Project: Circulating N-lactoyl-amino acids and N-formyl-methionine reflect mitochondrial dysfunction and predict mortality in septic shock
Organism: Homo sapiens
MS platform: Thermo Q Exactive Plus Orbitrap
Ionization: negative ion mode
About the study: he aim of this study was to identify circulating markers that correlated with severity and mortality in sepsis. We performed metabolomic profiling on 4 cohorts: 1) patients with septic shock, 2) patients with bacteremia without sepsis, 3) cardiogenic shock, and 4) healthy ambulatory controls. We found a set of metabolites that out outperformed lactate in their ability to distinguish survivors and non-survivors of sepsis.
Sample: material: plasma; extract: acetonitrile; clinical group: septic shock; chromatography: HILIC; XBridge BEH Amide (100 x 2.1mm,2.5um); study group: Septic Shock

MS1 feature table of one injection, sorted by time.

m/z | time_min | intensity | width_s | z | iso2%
811.046 | 4.63 | 1.0e5 | 6 | 1 | -
124.023 | 4.63 | 9.2e4 | 6 | - | -
789.064 | 4.63 | 9.1e4 | 6 | - | -
393.045 | 4.63 | 8.3e4 | 7 | - | -
195.035 | 4.63 | 8.0e4 | 6 | - | -
113.061 | 4.63 | 7.6e4 | 7 | - | -
215.104 | 4.63 | 7.0e4 | 10 | - | -
282.997 | 4.63 | 6.9e4 | 6 | - | -
244.032 | 4.63 | 6.2e4 | 8 | - | -
168.012 | 4.63 | 6.1e4 | 6 | - | -
282.083 | 4.63 | 5.8e4 | 8 | - | -
110.007 | 4.63 | 5.7e4 | 6 | - | -
163.008 | 4.63 | 5.3e4 | 6 | - | -
286.079 | 4.63 | 4.5e4 | 7 | - | -
255.035 | 4.63 | 4.4e4 | 11 | - | -
196.994 | 4.63 | 3.3e4 | 26 | - | -
128.010 | 4.63 | 3.1e4 | 12 | - | -
557.149 | 4.63 | 3.0e4 | 5 | - | -
416.011 | 4.65 | 6.1e5 | 8 | 1 | 9
283.030 | 4.65 | 5.2e5 | 7 | - | -
326.125 | 4.65 | 3.1e5 | 6 | 1 | -
94.981 | 4.65 | 2.3e5 | 34 | - | -
282.033 | 4.65 | 1.3e5 | 7 | - | -
511.107 | 4.65 | 1.2e5 | 5 | - | -
180.059 | 4.65 | 9.6e4 | 13 | - | -
141.067 | 4.65 | 8.0e4 | 6 | - | -
173.082 | 4.65 | 7.6e4 | 11 | - | -
325.077 | 4.65 | 7.4e4 | 10 | - | -
431.985 | 4.65 | 6.3e4 | 8 | - | -
344.135 | 4.65 | 6.3e4 | 6 | - | -
178.072 | 4.65 | 6.2e4 | 5 | - | -
205.052 | 4.65 | 5.4e4 | 6 | - | -
208.006 | 4.65 | 5.2e4 | 6 | - | -
76.970 | 4.65 | 3.9e4 | 27 | - | -
123.997 | 4.65 | 3.9e4 | 13 | - | -
104.007 | 4.65 | 3.0e4 | 10 | - | -
198.114 | 4.67 | 3.0e5 | 5 | - | -
375.152 | 4.67 | 2.9e5 | 5 | - | -
332.145 | 4.67 | 1.9e5 | 6 | - | -
331.071 | 4.67 | 1.5e5 | 10 | - | -
102.056 | 4.67 | 1.0e5 | 8 | - | -
498.014 | 4.67 | 1.0e5 | 8 | - | -
155.059 | 4.67 | 7.3e4 | 6 | - | -
123.902 | 4.67 | 7.2e4 | 33 | - | -
194.054 | 4.67 | 7.2e4 | 5 | - | -
145.062 | 4.67 | 6.4e4 | 8 | - | -
605.298 | 4.67 | 5.5e4 | 5 | - | -
210.077 | 4.67 | 5.2e4 | 5 | - | -
217.119 | 4.67 | 4.4e4 | 5 | - | -
372.021 | 4.67 | 4.2e4 | 6 | - | -
125.900 | 4.67 | 3.3e4 | 8 | - | -
159.066 | 4.67 | 2.9e4 | 11 | - | -
213.113 | 4.69 | 1.3e5 | 6 | - | -
209.067 | 4.69 | 4.7e4 | 10 | - | -
236.065 | 4.69 | 4.6e4 | 7 | - | -
192.088 | 4.69 | 3.9e4 | 12 | - | -
291.109 | 4.69 | 3.8e4 | 5 | - | -
223.050 | 4.69 | 3.3e4 | 5 | - | -
266.014 | 4.71 | 1.3e5 | 6 | - | -
599.050 | 4.71 | 1.1e5 | 6 | - | -
286.017 | 4.71 | 1.0e5 | 6 | - | -
490.072 | 4.71 | 6.0e4 | 6 | - | -
346.038 | 4.71 | 5.7e4 | 9 | - | -
188.093 | 4.71 | 4.2e4 | 5 | - | -
225.088 | 4.71 | 2.8e4 | 11 | - | -
204.014 | 4.73 | 5.3e5 | 6 | - | -
577.068 | 4.73 | 2.3e5 | 7 | 1 | -
226.058 | 4.73 | 1.7e5 | 8 | - | -
142.087 | 4.73 | 1.5e5 | 7 | - | -
283.078 | 4.73 | 1.3e5 | 5 | - | -
269.060 | 4.73 | 1.0e5 | 9 | - | -
469.056 | 4.73 | 1.0e5 | 8 | - | -
409.035 | 4.73 | 9.4e4 | 8 | - | -
244.006 | 4.73 | 8.1e4 | 8 | - | -
533.078 | 4.73 | 5.8e4 | 5 | - | -
867.178 | 4.73 | 5.2e4 | 5 | - | -
225.996 | 4.73 | 3.6e4 | 5 | - | -
317.092 | 4.73 | 3.3e4 | 7 | - | -
140.029 | 4.75 | 6.1e5 | 5 | - | -
403.122 | 4.75 | 2.0e5 | 5 | - | -
199.098 | 4.75 | 1.7e5 | 5 | - | -
336.657 | 4.75 | 1.5e5 | 8 | 2 | -
504.133 | 4.75 | 1.2e5 | 9 | - | -
202.049 | 4.75 | 1.0e5 | 8 | - | -
201.113 | 4.75 | 8.1e4 | 7 | - | -
361.007 | 4.75 | 5.1e4 | 13 | - | -
344.073 | 4.75 | 4.6e4 | 7 | - | -
138.020 | 4.75 | 4.2e4 | 19 | - | -
845.197 | 4.75 | 3.4e4 | 6 | - | -
220.887 | 4.75 | 3.3e4 | 33 | - | -
468.171 | 4.77 | 6.1e5 | 6 | 1 | -
71.014 | 4.77 | 5.4e5 | 5 | - | -
171.041 | 4.77 | 3.2e5 | 7 | - | -
356.099 | 4.77 | 2.9e5 | 6 | 1 | -
214.102 | 4.77 | 2.8e5 | 7 | - | -
673.192 | 4.77 | 2.1e5 | 6 | - | -
445.012 | 4.77 | 1.5e5 | 8 | - | -
383.123 | 4.77 | 1.4e5 | 6 | - | -
183.379 | 4.77 | 1.1e5 | 9 | - | -
180.699 | 4.77 | 1.1e5 | 8 | - | -
139.020 | 4.77 | 9.1e4 | 6 | - | -
238.025 | 4.77 | 8.9e4 | 6 | - | -
958.885 | 4.77 | 8.6e4 | 8 | - | -
106.044 | 4.77 | 8.6e4 | 5 | - | -
267.010 | 4.77 | 8.2e4 | 8 | - | -
311.666 | 4.77 | 7.5e4 | 5 | - | -
107.050 | 4.77 | 7.3e4 | 6 | - | -
211.002 | 4.77 | 7.0e4 | 9 | - | -
242.985 | 4.77 | 4.2e4 | 32 | - | -
127.051 | 4.77 | 3.9e4 | 31 | - | -
447.009 | 4.77 | 3.9e4 | 7 | - | -
360.130 | 4.79 | 8.8e5 | 6 | 1 | -
385.088 | 4.79 | 6.8e5 | 7 | 1 | -
262.070 | 4.79 | 4.6e5 | 8 | 1 | -
84.951 | 4.79 | 4.4e5 | 19 | - | -
112.015 | 4.79 | 3.7e5 | 11 | - | -
239.991 | 4.79 | 3.3e5 | 9 | - | -
403.027 | 4.79 | 2.8e5 | 8 | - | -
140.023 | 4.79 | 2.1e5 | 8 | - | -
590.109 | 4.79 | 2.0e5 | 6 | - | -
322.065 | 4.79 | 1.9e5 | 7 | - | -
797.096 | 4.79 | 1.8e5 | 6 | - | -
166.003 | 4.79 | 1.7e5 | 8 | - | -
608.048 | 4.79 | 1.6e5 | 7 | 1 | -
163.040 | 4.79 | 1.4e5 | 7 | - | -
305.039 | 4.79 | 1.2e5 | 7 | - | -
241.988 | 4.79 | 1.1e5 | 9 | - | -
277.074 | 4.79 | 8.7e4 | 11 | - | -
466.206 | 4.79 | 7.8e4 | 5 | - | -
181.064 | 4.79 | 7.6e4 | 7 | - | -
280.084 | 4.79 | 7.5e4 | 11 | - | -
339.056 | 4.79 | 7.4e4 | 9 | - | -
401.062 | 4.79 | 6.6e4 | 6 | - | -
236.002 | 4.79 | 5.8e4 | 6 | - | -
119.050 | 4.79 | 5.7e4 | 5 | - | -
299.968 | 4.79 | 5.2e4 | 13 | - | -
98.949 | 4.79 | 5.1e4 | 7 | - | -
467.091 | 4.79 | 4.9e4 | 7 | - | -
407.070 | 4.79 | 4.6e4 | 6 | - | -
94.005 | 4.79 | 4.5e4 | 44 | - | -
158.939 | 4.79 | 4.5e4 | 19 | - | -
208.062 | 4.79 | 4.4e4 | 7 | - | -
373.044 | 4.79 | 4.4e4 | 13 | - | -
213.078 | 4.79 | 3.1e4 | 27 | - | -
162.056 | 4.79 | 2.7e4 | 11 | - | -
264.035 | 4.81 | 5.2e5 | 11 | 1 | -
111.031 | 4.81 | 4.0e5 | 8 | - | -
122.000 | 4.81 | 3.5e5 | 8 | - | -
281.957 | 4.81 | 1.1e5 | 8 | - | -
141.030 | 4.81 | 8.3e4 | 12 | - | -
612.227 | 4.81 | 7.5e4 | 5 | - | -
541.265 | 4.81 | 7.1e4 | 7 | - | -
324.073 | 4.81 | 6.7e4 | 14 | - | -
93.035 | 4.81 | 5.4e4 | 15 | - | -
97.018 | 4.81 | 4.3e4 | 5 | - | -
166.013 | 4.81 | 3.9e4 | 8 | - | -
220.971 | 4.81 | 3.8e4 | 12 | - | -
384.066 | 4.81 | 3.5e4 | 6 | - | -
187.061 | 4.81 | 2.8e4 | 8 | - | -
82.954 | 4.83 | 8.7e5 | 15 | - | -
736.131 | 4.83 | 4.6e5 | 5 | - | -
339.092 | 4.83 | 3.0e5 | 12 | - | -
217.083 | 4.83 | 9.1e4 | 7 | - | -
171.066 | 4.83 | 7.8e4 | 6 | - | -
338.088 | 4.83 | 6.7e4 | 6 | - | -
263.018 | 4.83 | 4.9e4 | 18 | - | -
332.079 | 4.83 | 3.4e4 | 9 | - | -
215.015 | 4.83 | 3.4e4 | 12 | - | -
675.165 | 4.85 | 5.3e5 | 5 | - | -
348.070 | 4.85 | 4.8e5 | 6 | 1 | -
191.020 | 4.85 | 4.4e5 | 12 | - | -
134.895 | 4.85 | 3.9e5 | 12 | - | -
513.141 | 4.85 | 3.2e5 | 6 | - | -
362.065 | 4.85 | 2.7e5 | 5 | - | -
134.028 | 4.85 | 2.5e5 | 6 | - | -
278.981 | 4.85 | 2.0e5 | 9 | - | -
197.082 | 4.85 | 1.3e5 | 6 | - | -
364.062 | 4.85 | 1.1e5 | 5 | - | -
88.988 | 4.85 | 1.0e5 | 7 | - | -
384.047 | 4.85 | 9.2e4 | 5 | - | -
114.935 | 4.85 | 5.2e4 | 14 | - | -
217.072 | 4.85 | 4.9e4 | 5 | - | -
181.000 | 4.85 | 4.8e4 | 14 | - | -
199.007 | 4.85 | 4.6e4 | 11 | - | -
386.044 | 4.85 | 4.2e4 | 5 | - | -
134.036 | 4.85 | 3.5e4 | 15 | - | -
198.075 | 4.87 | 6.6e5 | 7 | - | -
150.056 | 4.87 | 6.3e5 | 6 | - | -
426.013 | 4.87 | 3.3e5 | 6 | - | -
483.148 | 4.87 | 3.3e5 | 6 | 1 | -
389.084 | 4.87 | 3.0e5 | 6 | - | -
144.067 | 4.87 | 2.5e5 | 8 | - | -
200.986 | 4.87 | 1.6e5 | 8 | - | -
678.106 | 4.87 | 1.4e5 | 5 | - | -
182.116 | 4.87 | 1.2e5 | 16 | - | -
534.049 | 4.87 | 1.0e5 | 7 | - | -
343.995 | 4.87 | 1.0e5 | 9 | - | -
200.969 | 4.87 | 9.8e4 | 5 | - | -
132.868 | 4.87 | 7.0e4 | 12 | - | -
379.069 | 4.87 | 5.4e4 | 9 | - | -
214.049 | 4.87 | 4.6e4 | 5 | - | -
269.088 | 4.87 | 4.0e4 | 6 | - | -
155.046 | 4.87 | 3.8e4 | 28 | - | -
329.029 | 4.89 | 7.6e5 | 8 | 1 | 6
307.047 | 4.89 | 4.4e5 | 6 | - | -
291.109 | 4.89 | 4.3e5 | 5 | - | -
124.002 | 4.89 | 3.6e5 | 6 | - | -
266.067 | 4.89 | 1.9e5 | 5 | - | -
136.892 | 4.89 | 1.8e5 | 7 | - | -
620.081 | 4.89 | 1.6e5 | 5 | - | -
194.906 | 4.89 | 1.5e5 | 11 | - | -
188.093 | 4.89 | 1.4e5 | 6 | - | -
189.040 | 4.89 | 1.2e5 | 7 | - | -
723.114 | 4.89 | 1.2e5 | 5 | - | -
156.064 | 4.89 | 1.1e5 | 8 | - | -
116.757 | 4.89 | 1.1e5 | 6 | - | -
84.046 | 4.89 | 8.2e4 | 9 | - | -
334.095 | 4.89 | 8.2e4 | 5 | - | -
191.108 | 4.89 | 8.0e4 | 8 | - | -
327.064 | 4.89 | 6.7e4 | 11 | - | -
89.027 | 4.89 | 5.5e4 | 11 | - | -
122.024 | 4.89 | 5.4e4 | 9 | - | -
171.020 | 4.89 | 2.9e4 | 20 | - | -
79.957 | 4.91 | 7.6e5 | 6 | - | -
326.109 | 4.91 | 4.6e5 | 12 | 1 | -
227.961 | 4.91 | 3.6e5 | 6 | - | -
418.001 | 4.91 | 3.3e5 | 5 | - | -
521.033 | 4.91 | 2.3e5 | 5 | - | -
286.978 | 4.91 | 2.2e5 | 7 | - | -
543.015 | 4.91 | 2.1e5 | 5 | - | -
499.051 | 4.91 | 2.1e5 | 5 | - | -
476.025 | 4.91 | 1.9e5 | 7 | - | -
123.961 | 4.91 | 1.2e5 | 8 | - | -
564.997 | 4.91 | 1.1e5 | 5 | - | -
310.103 | 4.91 | 8.1e4 | 12 | - | -
333.057 | 4.91 | 6.4e4 | 8 | - | -
150.017 | 4.91 | 5.7e4 | 6 | - | -
135.895 | 4.91 | 5.3e4 | 8 | - | -
281.067 | 4.93 | 7.3e5 | 7 | - | -
275.032 | 4.93 | 1.7e5 | 5 | - | -
164.000 | 4.93 | 1.1e5 | 6 | - | -
353.007 | 4.93 | 7.3e4 | 8 | - | -
345.097 | 4.93 | 6.9e4 | 5 | - | -
345.002 | 4.93 | 5.8e4 | 7 | - | -
221.984 | 4.93 | 4.5e4 | 5 | - | -
298.160 | 4.95 | 3.9e5 | 14 | - | -
255.088 | 4.95 | 3.0e5 | 6 | - | -
156.053 | 4.95 | 2.3e5 | 17 | - | -
181.966 | 4.95 | 1.6e5 | 9 | - | -
334.081 | 4.95 | 1.6e5 | 7 | - | -
192.029 | 4.95 | 1.4e5 | 11 | - | -
158.046 | 4.95 | 1.4e5 | 6 | - | -
288.013 | 4.95 | 1.2e5 | 11 | - | -
397.116 | 4.95 | 1.1e5 | 7 | - | -
357.111 | 4.95 | 1.1e5 | 5 | - | -
338.109 | 4.95 | 1.1e5 | 7 | - | -
285.095 | 4.95 | 7.2e4 | 6 | - | -
208.985 | 4.95 | 6.8e4 | 5 | - | -
102.064 | 4.95 | 6.8e4 | 48 | - | -
234.976 | 4.95 | 5.8e4 | 45 | - | -
145.051 | 4.95 | 5.6e4 | 15 | - | -
411.032 | 4.95 | 5.4e4 | 6 | - | -
192.034 | 4.95 | 4.7e4 | 8 | - | -
183.963 | 4.95 | 4.0e4 | 7 | - | -
293.069 | 4.97 | 5.0e5 | 6 | - | -
102.056 | 4.97 | 5.0e5 | 6 | - | -
169.062 | 4.97 | 4.3e5 | 8 | - | -
292.072 | 4.97 | 1.5e5 | 5 | - | -
349.125 | 4.97 | 9.1e4 | 11 | - | -
118.041 | 4.99 | 4.6e5 | 7 | - | -
158.119 | 4.99 | 2.5e5 | 7 | - | -
202.109 | 4.99 | 1.3e5 | 8 | - | -
247.093 | 4.99 | 1.1e5 | 7 | - | -
174.077 | 4.99 | 1.1e5 | 9 | - | -
262.130 | 4.99 | 9.3e4 | 7 | - | -
206.010 | 5.00 | 6.4e5 | 12 | - | -
245.043 | 5.00 | 3.2e5 | 8 | - | -
193.017 | 5.00 | 3.0e5 | 9 | - | -
287.161 | 5.00 | 2.9e5 | 5 | - | -
116.972 | 5.00 | 1.6e5 | 7 | - | -
213.113 | 5.00 | 1.5e5 | 7 | - | -
247.040 | 5.00 | 1.2e5 | 9 | - | -
210.038 | 5.00 | 1.2e5 | 8 | - | -
78.986 | 5.00 | 1.1e5 | 5 | - | -
332.129 | 5.00 | 9.5e4 | 5 | - | -
98.025 | 5.02 | 7.5e5 | 7 | - | -
340.125 | 5.02 | 6.9e5 | 5 | - | -
261.028 | 5.02 | 5.1e5 | 7 | - | -
326.146 | 5.02 | 4.2e5 | 8 | - | -
309.102 | 5.02 | 4.0e5 | 13 | - | -
346.145 | 5.02 | 3.3e5 | 5 | - | -
278.062 | 5.02 | 3.2e5 | 6 | - | -
332.166 | 5.02 | 2.2e5 | 7 | - | -
128.072 | 5.02 | 1.9e5 | 7 | - | -
442.193 | 5.02 | 1.5e5 | 7 | - | -
313.115 | 5.02 | 1.2e5 | 9 | - | -
264.088 | 5.02 | 1.2e5 | 7 | - | -
112.040 | 5.02 | 1.0e5 | 22 | - | -
111.020 | 5.04 | 7.2e5 | 6 | - | -
292.140 | 5.04 | 7.0e5 | 14 | 1 | -
187.072 | 5.04 | 6.5e5 | 6 | - | -
334.126 | 5.04 | 6.2e5 | 12 | - | -
291.103 | 5.04 | 5.7e5 | 8 | - | -
125.007 | 5.04 | 5.6e5 | 7 | - | -
340.146 | 5.04 | 3.9e5 | 8 | - | -
173.093 | 5.04 | 2.8e5 | 6 | - | -
353.157 | 5.04 | 2.8e5 | 6 | - | -
305.023 | 5.04 | 2.5e5 | 12 | - | -
125.004 | 5.04 | 2.3e5 | 6 | - | -
172.098 | 5.04 | 1.5e5 | 12 | - | -
309.088 | 5.04 | 1.3e5 | 5 | - | -
263.012 | 5.04 | 1.2e5 | 5 | - | -
283.068 | 5.04 | 1.2e5 | 5 | - | -
156.067 | 5.04 | 1.1e5 | 9 | - | -
108.030 | 5.04 | 1.1e5 | 13 | - | -
366.151 | 5.06 | 9.2e5 | 8 | - | -
222.047 | 5.06 | 7.6e5 | 17 | - | -
132.067 | 5.06 | 7.6e5 | 5 | - | -
163.025 | 5.06 | 6.9e5 | 15 | - | -
99.009 | 5.06 | 6.4e5 | 5 | - | -
299.136 | 5.06 | 5.7e5 | 6 | - | -
248.072 | 5.06 | 5.5e5 | 17 | - | -
296.135 | 5.06 | 4.3e5 | 8 | - | -
201.113 | 5.06 | 3.9e5 | 6 | - | -
129.019 | 5.06 | 3.5e5 | 49 | - | -
185.057 | 5.06 | 3.4e5 | 6 | - | -
217.048 | 5.06 | 3.1e5 | 8 | - | -
506.151 | 5.06 | 2.6e5 | 7 | - | -
302.155 | 5.06 | 2.3e5 | 7 | - | -
84.009 | 5.06 | 2.2e5 | 12 | - | -
203.067 | 5.06 | 2.0e5 | 7 | - | -
219.046 | 5.06 | 1.9e5 | 10 | - | -
71.011 | 5.06 | 1.7e5 | 9 | - | -
512.171 | 5.06 | 1.3e5 | 6 | - | -
353.120 | 5.06 | 1.3e5 | 8 | - | -
115.053 | 5.06 | 1.3e5 | 7 | - | -
324.130 | 5.06 | 9.6e4 | 8 | - | -
192.088 | 5.06 | 8.1e4 | 6 | - | -
269.088 | 5.08 | 8.8e5 | 13 | 1 | -
370.181 | 5.08 | 7.3e5 | 9 | - | -
199.098 | 5.08 | 6.8e5 | 6 | - | -
185.067 | 5.08 | 5.4e5 | 9 | - | -
275.108 | 5.08 | 5.3e5 | 13 | - | -
231.082 | 5.08 | 4.3e5 | 13 | - | -
278.118 | 5.08 | 3.3e5 | 13 | - | -
94.039 | 5.08 | 3.1e5 | 13 | - | -
179.135 | 5.08 | 2.7e5 | 13 | - | -
92.031 | 5.08 | 2.6e5 | 10 | - | -
124.001 | 5.08 | 2.5e5 | 17 | - | -
92.037 | 5.08 | 2.5e5 | 13 | - | -
327.100 | 5.08 | 2.2e5 | 14 | - | -
145.039 | 5.08 | 2.1e5 | 12 | - | -
559.209 | 5.08 | 2.1e5 | 16 | - | -
225.054 | 5.08 | 1.7e5 | 17 | - | -
182.064 | 5.08 | 1.6e5 | 10 | - | -
185.160 | 5.08 | 1.5e5 | 12 | - | -
91.059 | 5.08 | 1.4e5 | 8 | - | -
344.134 | 5.08 | 1.3e5 | 9 | - | -
159.030 | 5.08 | 1.1e5 | 17 | - | -
165.019 | 5.08 | 1.0e5 | 8 | - | -
389.085 | 5.08 | 9.7e4 | 13 | - | -
124.040 | 5.08 | 9.4e4 | 10 | - | -
491.729 | 5.10 | 7.2e5 | 7 | 2 | -
272.098 | 5.10 | 6.2e5 | 13 | - | -
374.129 | 5.10 | 5.5e5 | 17 | - | -
259.013 | 5.10 | 4.2e5 | 6 | - | -
145.062 | 5.10 | 3.9e5 | 14 | - | -
191.056 | 5.10 | 3.9e5 | 7 | - | -
178.976 | 5.10 | 3.7e5 | 6 | - | -
264.072 | 5.10 | 3.4e5 | 10 | - | -
543.281 | 5.10 | 3.1e5 | 8 | - | -
135.048 | 5.10 | 2.7e5 | 10 | - | -
101.021 | 5.10 | 2.7e5 | 10 | - | -
179.138 | 5.10 | 2.4e5 | 10 | - | -
119.030 | 5.10 | 2.2e5 | 8 | - | -
497.749 | 5.10 | 2.1e5 | 5 | - | -
161.052 | 5.10 | 2.1e5 | 9 | - | -
184.992 | 5.10 | 1.9e5 | 12 | - | -
371.126 | 5.10 | 1.5e5 | 15 | - | -
92.005 | 5.10 | 1.5e5 | 10 | - | -
180.370 | 5.10 | 1.4e5 | 10 | - | -
205.052 | 5.10 | 1.3e5 | 14 | - | -
70.994 | 5.10 | 1.3e5 | 9 | - | -
328.107 | 5.10 | 1.3e5 | 14 | - | -
176.056 | 5.10 | 1.0e5 | 16 | - | -
100.991 | 5.10 | 1.0e5 | 10 | - | -
71.034 | 5.10 | 1.0e5 | 10 | - | -
154.037 | 5.10 | 9.5e4 | 8 | - | -
404.707 | 5.12 | 9.3e5 | 6 | 2 | -
494.739 | 5.12 | 7.7e5 | 7 | 2 | -
179.094 | 5.12 | 6.0e5 | 8 | - | -
133.051 | 5.12 | 4.3e5 | 7 | - | -
237.091 | 5.12 | 4.2e5 | 12 | - | -
624.339 | 5.12 | 4.2e5 | 6 | - | -
312.094 | 5.12 | 3.8e5 | 8 | - | -
121.039 | 5.12 | 3.2e5 | 12 | - | -
318.113 | 5.12 | 2.2e5 | 8 | - | -
128.005 | 5.12 | 1.8e5 | 14 | - | -
86.025 | 5.12 | 1.7e5 | 13 | - | -
325.125 | 5.12 | 1.6e5 | 9 | - | -
